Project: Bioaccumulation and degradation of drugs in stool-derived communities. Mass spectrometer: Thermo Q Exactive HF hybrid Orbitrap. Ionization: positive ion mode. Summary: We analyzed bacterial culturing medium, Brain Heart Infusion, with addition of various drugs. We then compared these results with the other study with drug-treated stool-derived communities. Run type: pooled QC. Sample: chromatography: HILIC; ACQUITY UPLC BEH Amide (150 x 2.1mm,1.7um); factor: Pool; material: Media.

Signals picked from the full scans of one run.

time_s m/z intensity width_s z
60 133.0320 5.4e5 4 -
60 291.1343 3.3e5 6 -
60 247.1658 3.2e5 4 -
60 401.2761 3.1e5 5 -
60 356.2183 3.5e6 6 1
60 357.0382 1.9e6 5 1
60 257.1498 1.7e6 11 1
60 398.0648 1.6e6 5 1
60 231.9905 9.2e5 5 -
60 345.1662 8.4e5 9 -
60 163.0867 7.2e5 9 -
60 269.1499 7.0e5 5 -
60 144.0656 5.9e5 9 -
60 505.2750 5.8e5 5 -
60 154.1591 5.0e5 5 -
60 174.0763 5.0e5 7 -
60 273.0170 4.8e5 6 -
60 373.2448 4.7e5 8 -
60 470.1704 4.2e5 4 -
60 374.2287 3.3e5 15 -
60 276.1921 3.1e5 6 -
60 114.0665 3.1e5 24 -
61 169.0795 1.9e6 6 -
61 456.3184 1.3e6 6 1
61 265.1912 8.0e5 4 -
61 257.0067 5.7e5 5 -
61 173.0923 5.0e5 5 -
61 268.1181 5.0e5 5 -
61 107.0607 5.0e5 5 -
61 375.2604 4.3e5 8 -
61 223.1078 3.9e5 7 -
61 140.0707 2.0e6 15 -
61 448.1556 1.9e6 4 1
61 113.9640 1.7e6 22 -
61 231.1340 1.4e6 7 -
61 157.0973 9.3e5 6 -
61 352.1846 8.2e5 9 -
61 413.1123 6.1e5 4 -
61 345.0385 5.5e5 5 -
61 144.1384 3.7e5 17 -
61 431.9317 3.3e5 4 -
61 79.0232 1.9e6 2 -
61 386.0647 9.1e5 5 -
62 433.2425 1.3e6 7 -
62 259.1078 1.3e6 6 1
62 277.1378 1.1e6 6 -
62 449.2374 9.9e5 7 -
62 224.1184 9.4e5 4 -
62 298.1163 8.7e5 5 -
62 289.1759 6.6e5 9 -
62 161.0922 3.1e5 3 -
62 146.1176 1.8e6 5 -
62 252.0909 1.1e6 3 -
62 184.0970 1.0e6 4 -
62 274.1763 5.6e5 10 -
62 472.3137 5.4e5 6 -
62 188.0918 5.1e5 6 -
62 326.0438 4.5e5 5 -
62 165.1024 4.3e5 19 -
62 243.1130 4.1e5 8 -
62 299.1605 3.9e5 9 -
62 372.0645 3.5e5 3 -
62 314.0436 3.2e5 5 -
62 142.0864 3.1e5 10 -
63 277.1187 1.2e6 5 -
63 228.0869 5.6e5 7 -
63 465.1072 5.4e5 3 -
63 154.0500 3.8e5 6 -
63 139.0503 1.1e6 4 -
63 522.1653 4.5e5 3 -
64 215.1391 3.3e6 22 1
64 60.0450 2.8e6 16 -
64 234.0189 2.2e6 8 -
64 233.0251 1.5e6 8 -
64 80.0250 1.5e6 22 -
64 440.2144 1.4e6 4 1
64 128.1072 7.9e5 11 -
64 217.1183 5.8e5 7 -
64 236.1008 5.3e5 5 -
64 197.0381 3.5e5 5 -
64 205.0973 3.1e5 4 -
64 229.1333 2.8e6 14 1
64 197.0923 2.6e6 8 1
64 428.2590 1.4e6 10 -
64 229.0643 7.1e5 6 -
64 240.1343 5.1e5 6 -
64 222.0795 4.7e5 7 -
64 241.1183 4.0e5 6 -
64 283.1290 3.7e5 7 -
64 320.0535 3.6e5 2 -
65 246.0909 4.8e6 5 -
65 322.0486 3.9e6 4 1
65 453.1983 2.7e6 3 1
65 261.0905 2.4e6 5 1
65 507.1177 1.6e6 3 1
65 245.1497 1.5e6 10 1
65 363.0751 9.6e5 4 -
65 281.0221 4.4e5 5 -
65 359.0362 3.9e5 5 -
65 185.0710 3.5e5 6 -
